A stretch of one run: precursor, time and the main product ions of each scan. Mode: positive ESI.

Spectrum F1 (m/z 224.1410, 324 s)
mz: 58.0671 60.0808 79.0550 83.0879 91.0554 93.0703 94.0759 97.9710 101.9510 119.0488 121.0660 165.0552 166.0609 167.0658 175.1472 182.9636 207.0328 208.0329 209.0184 209.0363
Intensity: 0.032 0.028 0.092 0.037 0.025 0.305 0.029 0.036 0.174 0.038 0.321 1.000 0.113 0.026 0.020 0.027 0.304 0.103 0.057 0.033

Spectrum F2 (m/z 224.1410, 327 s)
mz: 58.0651 60.0807 77.0382 79.0544 91.0563 93.0709 94.0748 97.9689 99.9688 101.9516 119.0517 121.0657 137.9625 138.9716 141.9570 142.9780 165.0558 166.0598 167.0027 182.9623 185.0136 207.0327 208.0376
Intensity: 0.040 0.037 0.024 0.083 0.043 0.375 0.044 0.026 0.022 0.118 0.043 0.289 0.021 0.027 0.027 0.036 1.000 0.106 0.042 0.025 0.096 0.032 0.022

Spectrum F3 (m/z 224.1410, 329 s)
mz: 58.0662 60.0784 79.0565 91.0540 93.0703 94.0722 97.9701 101.9504 119.0501 121.0658 122.0701 138.9717 142.9802 165.0550 166.0596 167.0602 182.9649
Intensity: 0.025 0.031 0.067 0.032 0.360 0.023 0.049 0.145 0.048 0.275 0.031 0.024 0.022 1.000 0.104 0.022 0.041

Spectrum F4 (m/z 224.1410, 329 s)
mz: 60.0803 79.0540 91.0539 93.0703 94.0747 100.1125 101.9516 119.0488 121.0653 122.0701 137.9630 142.9794 165.0556 166.0571 167.0610 207.0315
Intensity: 0.034 0.091 0.027 0.411 0.049 0.034 0.131 0.043 0.276 0.027 0.022 0.022 1.000 0.130 0.023 0.025

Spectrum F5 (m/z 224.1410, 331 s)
mz: 61.0390 77.0375 79.0550 83.0873 91.0562 93.0704 94.0738 97.9690 99.9690 100.1127 101.1166 101.9506 121.0656 122.0691 137.9651 143.1185 144.1211 165.0556 166.0605
Intensity: 0.036 0.021 0.089 0.107 0.038 0.347 0.030 0.029 0.027 0.938 0.084 0.147 0.343 0.031 0.027 0.267 0.049 1.000 0.137

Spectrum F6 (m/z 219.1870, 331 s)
mz: 58.0651 91.0549 92.0509 105.0697 118.9223 119.0499 119.0838 135.0454 136.9318 141.0070 154.9470 161.1316 163.0385 175.1462 178.1250 179.1264 203.1439 204.1490 207.0247 207.0409
Intensity: 0.038 0.036 0.051 0.060 0.150 0.262 0.040 0.086 1.000 0.029 0.042 0.059 0.174 0.048 0.187 0.100 0.764 0.099 0.032 0.057

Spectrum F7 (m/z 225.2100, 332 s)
mz: 61.0401 83.0858 100.1130 101.1157 143.1189 144.1222 165.0559
Intensity: 0.024 0.114 1.000 0.073 0.327 0.027 0.070

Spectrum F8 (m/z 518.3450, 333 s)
mz: 83.0550 104.1084 129.0537 136.9325 153.0180 155.1058 184.0748 185.0793 187.1479 189.1430 213.1581 223.0913 227.1267 257.1884 263.1194 417.3109 428.2055 441.2531 446.1526 456.6526 483.3817 500.3017 500.3192 501.3121 501.3575 502.3225 504.3452 505.1966
Intensity: 0.039 0.321 0.043 0.046 0.042 0.076 1.000 0.064 0.055 0.062 0.059 0.107 0.073 0.040 0.040 0.055 0.048 0.089 0.040 0.048 0.046 0.127 0.234 0.115 0.058 0.062 0.041 0.040

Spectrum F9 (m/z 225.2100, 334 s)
mz: 61.0394 79.0549 83.0857 93.0697 100.1126 101.1161 101.9508 121.0651 143.1185 144.1215 165.0562 166.0595
Intensity: 0.031 0.033 0.100 0.086 1.000 0.081 0.052 0.072 0.363 0.045 0.276 0.040

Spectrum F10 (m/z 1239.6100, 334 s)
mz: 339.0897 437.3515 625.1583 626.1700 627.1508 637.4094
Intensity: 0.079 0.061 1.000 0.253 0.120 0.125

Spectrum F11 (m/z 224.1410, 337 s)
mz: 60.0823 79.0538 83.0851 91.0571 93.0706 100.1134 101.1144 101.9502 119.0491 121.0652 122.0681 137.9653 143.1195 165.0557 166.0584 182.9668
Intensity: 0.022 0.107 0.025 0.028 0.260 0.277 0.023 0.127 0.062 0.219 0.020 0.038 0.107 1.000 0.072 0.023

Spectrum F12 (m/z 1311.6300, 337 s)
mz: 153.0200 283.9952 321.0768 437.3322 437.3517 461.1896 462.3663 489.3556 504.1633 547.0889 579.3593 588.2638 619.3964 633.3216 655.1331 655.1726 655.2138 656.1697 679.4135 683.3970 831.3448 937.4958 997.3757 1062.5795 1092.4683 1117.4172 1231.5219 1269.5684
Intensity: 0.204 0.314 0.182 0.276 0.202 0.170 0.217 0.204 0.176 0.292 0.170 0.229 0.327 0.182 0.209 1.000 0.179 0.508 0.173 0.207 0.242 0.182 0.170 0.223 0.368 0.192 0.195 0.195

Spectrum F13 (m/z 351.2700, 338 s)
mz: 93.0711 95.0871 107.0862 109.1024 119.0860 121.1018 131.0863 133.1021 135.1181 145.1008 147.1172 148.1194 149.1340 157.1028 159.1184 161.1340 163.1486 171.1212 173.1334 175.1493 185.1331 199.1510 231.2108 241.1945 242.1977 259.2060 260.2097 333.2415
Intensity: 0.047 0.038 0.057 0.044 0.107 0.056 0.035 0.126 0.168 0.059 0.188 0.057 0.125 0.035 0.089 0.200 0.077 0.052 0.045 0.129 0.061 0.051 0.070 0.304 0.042 1.000 0.189 0.054

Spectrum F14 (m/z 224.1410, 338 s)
mz: 58.0656 79.0547 83.0861 93.0687 97.9697 100.1123 101.9501 119.0486 121.0657 122.0702 137.9664 143.1190 165.0555 166.0566
Intensity: 0.029 0.095 0.033 0.249 0.024 0.173 0.105 0.024 0.268 0.036 0.038 0.056 1.000 0.087

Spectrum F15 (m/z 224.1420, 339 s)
mz: 58.0645 60.0811 79.0550 91.0545 93.0703 100.1133 101.9503 119.0520 120.0537 121.0659 137.9655 138.9708 141.9351 141.9595 143.1191 165.0553 166.0591 182.9620
Intensity: 0.020 0.040 0.083 0.025 0.387 0.242 0.155 0.070 0.032 0.302 0.029 0.035 0.028 0.029 0.066 1.000 0.129 0.053

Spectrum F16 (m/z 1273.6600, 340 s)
mz: 83.0505 115.0393 147.0677 163.0609 201.1303 273.0622 279.1060 287.0770 309.0790 309.1191 321.0810 339.0963 401.3178 407.3259 419.3322 420.3320 437.3365 449.3362 467.3493 479.3527 489.3765 490.3890 507.3853 508.3860 519.3823 537.3860 579.4082 683.4088
Intensity: 0.128 0.153 0.211 0.583 0.158 0.160 0.547 0.176 0.178 0.200 0.222 0.505 0.234 0.209 0.420 0.446 0.239 0.242 0.129 0.132 1.000 0.181 0.862 0.514 0.142 0.138 0.371 0.264

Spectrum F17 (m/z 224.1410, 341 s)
mz: 58.0661 79.0479 79.0556 91.0552 93.0706 97.9700 100.1130 101.1170 101.9503 119.0475 121.0651 122.0719 137.9643 138.9692 141.9351 143.1203 165.0561 166.0587
Intensity: 0.053 0.022 0.079 0.050 0.305 0.029 0.190 0.022 0.106 0.025 0.365 0.030 0.024 0.022 0.022 0.031 1.000 0.091

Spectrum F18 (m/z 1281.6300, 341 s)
mz: 139.0445 176.8430 250.0854 281.1901 349.2427 357.1844 425.3549 435.3085 455.3560 468.3495 533.7207 611.3493 625.1600 626.1682 679.4251 680.4326 717.6657 862.4073 873.8940 882.4109 923.1887 939.4561 987.3915 1018.4897 1023.5317 1106.2909 1195.5325 1252.0215
Intensity: 0.077 0.084 0.078 0.092 0.093 0.112 0.076 0.229 0.076 0.130 0.153 0.135 1.000 0.200 0.313 0.299 0.091 0.092 0.106 0.114 0.083 0.096 0.096 0.093 0.078 0.092 0.080 0.120

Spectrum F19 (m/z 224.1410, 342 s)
mz: 60.0815 79.0541 91.0539 93.0702 97.9686 100.1129 101.9508 119.0508 121.0658 137.9632 138.9725 141.9383 143.1199 165.0554 166.0584 182.9609
Intensity: 0.022 0.087 0.043 0.331 0.022 0.126 0.118 0.031 0.299 0.031 0.022 0.024 0.021 1.000 0.129 0.029

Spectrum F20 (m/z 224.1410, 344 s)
mz: 58.0660 60.0816 79.0542 91.0554 93.0710 94.0708 100.1120 101.9498 119.0511 121.0658 137.9651 138.9724 141.9347 142.9747 143.1179 165.0556 166.0581
Intensity: 0.032 0.033 0.089 0.035 0.335 0.031 0.117 0.123 0.041 0.252 0.026 0.027 0.038 0.029 0.033 1.000 0.083

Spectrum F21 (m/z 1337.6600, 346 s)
mz: 85.0263 163.0617 191.1822 267.1260 273.0990 339.0935 340.0931 401.3241 403.3304 419.3265 421.3484 437.3437 438.3532 455.3288 455.3543 456.3622 472.3539 473.3470 529.3486 555.3393 601.3806 601.4035 601.4274 713.4420 715.4477 716.4437 777.3999 966.2396
Intensity: 0.133 0.359 0.134 0.118 0.114 0.260 0.136 0.296 0.198 0.629 0.154 1.000 0.302 0.202 0.727 0.112 0.113 0.230 0.153 0.112 0.116 0.111 0.133 0.125 0.116 0.125 0.165 0.150

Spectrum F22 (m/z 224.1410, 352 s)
mz: 58.0656 60.0801 79.0545 93.0707 100.1123 101.9498 104.9425 119.0499 121.0657 122.0725 137.9665 141.9374 143.1190 165.0553 166.0604
Intensity: 0.027 0.039 0.070 0.315 0.074 0.081 0.021 0.051 0.279 0.039 0.026 0.023 0.044 1.000 0.071

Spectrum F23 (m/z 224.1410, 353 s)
mz: 58.0634 60.0810 79.0548 83.0863 93.0706 100.1132 101.9510 119.0521 121.0662 122.0663 141.9346 165.0554 166.0583
Intensity: 0.027 0.028 0.059 0.025 0.271 0.073 0.084 0.034 0.224 0.028 0.036 1.000 0.146

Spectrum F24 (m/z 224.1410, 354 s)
mz: 58.0639 60.0813 79.0536 91.0550 93.0699 94.0729 100.1133 100.1199 101.9507 119.0510 121.0655 122.0695 142.9711 143.1204 165.0555 166.0587
Intensity: 0.066 0.045 0.054 0.025 0.260 0.020 0.061 0.023 0.131 0.051 0.321 0.024 0.024 0.025 1.000 0.092

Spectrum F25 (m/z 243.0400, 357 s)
mz: 72.0448 73.0466 76.0222 88.0217 133.0536 136.0237 149.0284 150.0001 153.9790 154.9851 155.9766 162.0799 163.0336 163.0849 164.0412 165.0426 166.0367 178.0566 179.0645 180.0672 194.0520 195.0594 196.0616 197.9692 225.0143
Intensity: 0.884 0.044 0.127 0.070 0.156 0.141 0.240 0.053 0.771 0.178 0.078 0.564 0.036 0.114 0.389 0.067 0.041 0.115 1.000 0.168 0.111 0.467 0.060 0.119 0.099

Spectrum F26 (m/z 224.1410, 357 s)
mz: 58.0648 60.0807 79.0541 93.0707 94.0735 100.1135 101.9520 119.0493 121.0657 122.0676 137.9650 142.9780 165.0548 166.0597 167.0600 182.9643
Intensity: 0.038 0.053 0.067 0.316 0.022 0.064 0.077 0.040 0.252 0.035 0.032 0.022 1.000 0.084 0.022 0.029

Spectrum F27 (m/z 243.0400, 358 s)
mz: 72.0450 73.0482 76.0218 88.0220 124.0869 133.0538 136.0229 147.0567 149.0294 150.0031 153.9786 154.9857 155.9738 162.0791 163.0847 164.0400 165.0457 178.0557 179.0649 180.0660 180.0754 181.0631 194.0524 195.0597 196.0629 197.9671 225.0139
Intensity: 1.000 0.048 0.116 0.059 0.043 0.186 0.140 0.035 0.170 0.041 0.738 0.122 0.060 0.428 0.071 0.301 0.053 0.100 0.724 0.096 0.037 0.036 0.066 0.379 0.071 0.106 0.094

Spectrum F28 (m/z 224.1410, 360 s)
mz: 58.0659 77.0399 79.0551 91.0550 93.0707 94.0728 100.1147 101.9511 119.0521 121.0662 137.9647 141.9371 143.1215 165.0552 166.0584 182.9639
Intensity: 0.029 0.024 0.099 0.030 0.291 0.045 0.065 0.136 0.071 0.191 0.022 0.027 0.044 1.000 0.128 0.022

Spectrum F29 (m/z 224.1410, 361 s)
mz: 58.0661 60.0825 79.0553 91.0543 93.0710 94.0724 100.1127 100.1207 101.9501 119.0515 121.0654 122.0693 141.9326 142.9773 165.0555 165.9798 166.0588
Intensity: 0.028 0.030 0.075 0.036 0.321 0.026 0.029 0.022 0.101 0.073 0.260 0.024 0.021 0.022 1.000 0.028 0.126

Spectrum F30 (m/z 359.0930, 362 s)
mz: 88.0229 120.0674 125.0610 125.0928 133.0980 137.0944 151.0785 189.1221 209.1170 211.0522 236.8568 239.0963 248.1484 257.1543 299.2412 307.1929 319.0502 321.1539 324.2893 327.1642 328.0470 328.0660 329.0276 329.0695 341.2017 344.0514 345.0452 345.0742
Intensity: 0.173 0.066 0.085 0.058 0.103 0.057 0.107 0.096 0.074 0.059 0.081 0.068 0.078 0.062 0.068 0.065 0.065 0.073 0.070 0.061 0.180 0.137 0.060 0.061 0.068 1.000 0.172 0.084

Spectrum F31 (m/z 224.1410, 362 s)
mz: 58.0640 60.0777 79.0545 91.0521 93.0704 94.0741 100.1122 101.9500 121.0663 122.0695 138.9747 142.9766 165.0560 166.0586
Intensity: 0.031 0.027 0.072 0.023 0.324 0.038 0.046 0.100 0.242 0.023 0.043 0.027 1.000 0.098

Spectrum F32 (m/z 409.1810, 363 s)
mz: 119.0490 120.0926 123.1180 131.0826 137.0987 151.1086 171.0038 177.1262 183.1119 184.0811 185.1377 202.1327 204.1873 211.0395 216.1481 218.1612 221.1497 226.0645 245.0737 247.1172 258.2377 279.2079 289.1183 295.1422 297.1224 309.1684 366.3646 406.6989
Intensity: 0.669 0.662 0.552 0.317 0.487 0.343 0.792 0.442 0.448 0.454 0.373 0.344 0.305 0.487 0.305 0.338 0.325 0.344 0.409 0.753 0.377 0.338 0.318 1.000 0.786 0.455 0.344 0.364

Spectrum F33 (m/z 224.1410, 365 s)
mz: 58.0640 79.0554 93.0704 94.0745 100.1124 101.9503 119.0494 121.0664 122.0674 137.9622 138.9713 165.0557 166.0598
Intensity: 0.038 0.078 0.341 0.026 0.073 0.098 0.068 0.308 0.035 0.023 0.025 1.000 0.109

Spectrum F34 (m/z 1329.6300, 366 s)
mz: 133.0505 145.1050 285.0677 295.0983 309.0844 309.1234 339.0861 417.3334 423.3221 435.3227 453.3442 455.3347 535.3791 535.3930 553.3913 554.3913 611.3585 625.1610 635.4385 638.4211 727.4177 729.4160 766.3865 960.2512 1184.5050 1295.5797 1296.6378 1329.6287
Intensity: 0.132 0.157 0.144 0.158 0.171 0.190 0.245 0.141 0.155 0.514 0.222 0.223 0.465 0.189 0.343 0.240 0.128 0.174 0.239 0.127 0.185 0.144 0.128 0.331 0.139 0.146 0.254 1.000

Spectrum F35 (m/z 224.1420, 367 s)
mz: 58.0662 60.0795 77.0378 79.0554 91.0537 93.0705 94.0721 100.1136 101.9509 102.9286 119.0493 121.0662 122.0692 141.9354 142.9751 143.1169 165.0551 166.0594 181.0997
Intensity: 0.025 0.030 0.020 0.047 0.030 0.328 0.022 0.047 0.125 0.032 0.069 0.261 0.027 0.035 0.021 0.027 1.000 0.129 0.022

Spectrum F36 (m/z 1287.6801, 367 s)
mz: 163.0621 191.1806 225.0751 259.0815 279.1112 281.1751 309.0859 321.0792 339.0809 339.0985 407.3244 417.3168 423.3260 435.3262 436.3287 453.3356 454.3477 471.3460 535.3810 536.3817 537.3987 553.3873 554.3942 571.4060 629.3749 653.4344 729.4133 747.4393
Intensity: 0.382 0.183 0.118 0.117 0.195 0.110 0.116 0.101 0.150 0.425 0.188 0.251 0.145 0.750 0.146 0.587 0.147 0.205 0.822 0.330 0.172 1.000 0.361 0.365 0.111 0.158 0.163 0.100

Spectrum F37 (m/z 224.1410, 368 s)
mz: 58.0658 79.0533 91.0551 93.0704 94.0748 100.1141 101.9492 102.9281 119.0502 121.0662 122.0693 137.9650 165.0553 166.0597
Intensity: 0.029 0.139 0.034 0.317 0.045 0.030 0.169 0.022 0.036 0.317 0.039 0.025 1.000 0.123

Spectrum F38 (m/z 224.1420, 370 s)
mz: 79.0553 91.0545 93.0705 94.0733 100.1130 101.9501 119.0491 121.0657 122.0690 165.0558 166.0596
Intensity: 0.101 0.023 0.305 0.046 0.048 0.111 0.035 0.285 0.046 1.000 0.093

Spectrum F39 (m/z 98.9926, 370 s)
mz: 79.0162 80.9749
Intensity: 0.253 1.000

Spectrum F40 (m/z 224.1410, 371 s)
mz: 79.0541 93.0703 94.0747 99.9704 100.1105 101.9508 119.0514 121.0660 122.0657 138.9734 141.9350 165.0554 166.0592
Intensity: 0.090 0.346 0.041 0.021 0.062 0.108 0.038 0.229 0.038 0.042 0.025 1.000 0.100

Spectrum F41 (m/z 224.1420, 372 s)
mz: 58.0658 60.0811 79.0538 91.0584 93.0700 100.1142 101.9502 119.0508 121.0652 122.0706 137.9632 143.1182 165.0558 166.0577
Intensity: 0.043 0.027 0.090 0.023 0.284 0.048 0.125 0.038 0.305 0.028 0.026 0.022 1.000 0.096

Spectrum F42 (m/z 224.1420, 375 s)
mz: 58.0659 60.0811 79.0549 91.0565 93.0699 100.1120 101.9506 119.0509 121.0646 122.0698 138.9723 143.1205 165.0554 165.0934 166.0576 182.9609
Intensity: 0.026 0.031 0.077 0.033 0.427 0.058 0.100 0.060 0.273 0.033 0.026 0.024 1.000 0.020 0.097 0.034

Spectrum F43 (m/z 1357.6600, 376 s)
mz: 163.0605 277.1085 323.0975 339.0945 405.3189 417.3202 418.3184 419.3339 423.3199 423.3369 435.3245 436.3274 437.3339 453.3323 454.3358 455.3408 471.3405 557.3642 583.3771 584.3923 601.3843 602.3909 619.3960 620.4043 639.1782 640.1804 741.4479 742.4333
Intensity: 0.180 0.150 0.151 0.263 0.162 0.341 0.111 0.130 0.151 0.121 0.919 0.361 0.111 1.000 0.271 0.125 0.360 0.129 0.498 0.123 0.883 0.371 0.528 0.130 0.255 0.130 0.178 0.166

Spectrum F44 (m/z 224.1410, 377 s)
mz: 58.0651 60.0806 79.0538 91.0547 93.0704 94.0747 99.9710 100.1111 101.9499 119.0489 121.0665 122.0671 143.1195 165.0549 166.0579
Intensity: 0.039 0.034 0.122 0.047 0.313 0.021 0.023 0.067 0.092 0.049 0.255 0.021 0.022 1.000 0.147

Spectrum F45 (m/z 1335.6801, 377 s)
mz: 131.0502 163.0602 191.1816 245.1538 263.1683 277.1075 279.1072 309.1185 339.0945 405.3137 417.3144 423.3246 435.3255 436.3296 453.3375 454.3388 471.3465 472.3459 535.3749 553.3864 583.3763 584.3787 601.3872 602.3932 619.3985 620.4061 629.3688 747.4517
Intensity: 0.088 0.130 0.130 0.110 0.105 0.082 0.098 0.093 0.159 0.222 0.365 0.136 1.000 0.292 0.831 0.236 0.236 0.101 0.137 0.107 0.449 0.250 0.847 0.331 0.416 0.167 0.118 0.081

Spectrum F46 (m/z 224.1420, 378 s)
mz: 77.0402 79.0546 91.0545 93.0702 94.0736 100.1139 101.9508 102.9256 107.0864 119.0505 121.0653 138.9716 165.0555 166.0602 182.9634
Intensity: 0.020 0.096 0.043 0.277 0.023 0.023 0.081 0.024 0.030 0.037 0.248 0.025 1.000 0.133 0.028

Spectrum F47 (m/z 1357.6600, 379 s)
mz: 73.0281 279.1097 308.9668 309.1094 321.0767 339.0930 405.3321 417.3182 419.3320 420.3280 423.3333 435.3197 453.3380 519.3776 556.4108 557.3657 559.3582 575.3757 576.3897 601.3889 602.3948 625.1659 637.4164 639.1830 738.4417 741.4280 742.4274 756.4546
Intensity: 0.415 0.311 0.259 0.271 0.407 0.536 0.267 0.872 0.340 0.300 0.412 1.000 0.978 0.268 0.312 0.410 0.285 0.417 0.350 0.274 0.332 0.273 0.277 0.913 0.363 0.619 0.380 0.328

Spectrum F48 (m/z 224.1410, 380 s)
mz: 58.0655 79.0542 91.0555 93.0703 94.0731 100.1159 101.9512 119.0507 121.0660 122.0689 137.9649 143.1200 165.0550 166.0607
Intensity: 0.036 0.076 0.044 0.291 0.020 0.025 0.092 0.057 0.251 0.024 0.050 0.031 1.000 0.079

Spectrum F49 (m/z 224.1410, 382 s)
mz: 58.0653 60.0816 77.0385 79.0556 91.0553 93.0710 94.0729 99.9681 100.1131 101.9492 119.0499 121.0659 122.0695 142.9747 165.0551 166.0573
Intensity: 0.036 0.042 0.032 0.105 0.029 0.321 0.025 0.038 0.057 0.108 0.045 0.404 0.029 0.025 1.000 0.101

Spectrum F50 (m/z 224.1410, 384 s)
mz: 58.0654 60.0816 79.0541 91.0536 93.0719 94.0738 100.1124 101.9510 119.0514 120.0519 121.0659 122.0701 141.9300 142.9777 143.1178 165.0559 166.0607 178.1249
Intensity: 0.022 0.022 0.100 0.028 0.267 0.034 0.053 0.151 0.050 0.024 0.319 0.030 0.028 0.023 0.038 1.000 0.118 0.022

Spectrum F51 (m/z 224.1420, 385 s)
mz: 58.0665 60.0815 79.0550 91.0520 93.0709 94.0743 100.1142 101.9511 119.0491 121.0658 122.0687 137.9628 141.9362 165.0563 166.0591 182.9614 185.1225
Intensity: 0.048 0.031 0.088 0.024 0.360 0.024 0.029 0.129 0.055 0.309 0.038 0.020 0.032 1.000 0.096 0.022 0.029

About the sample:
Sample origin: Camellia sinensis
Material: green tea
Title: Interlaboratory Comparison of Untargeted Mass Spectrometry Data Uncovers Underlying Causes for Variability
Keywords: natural products, green tea, comparison
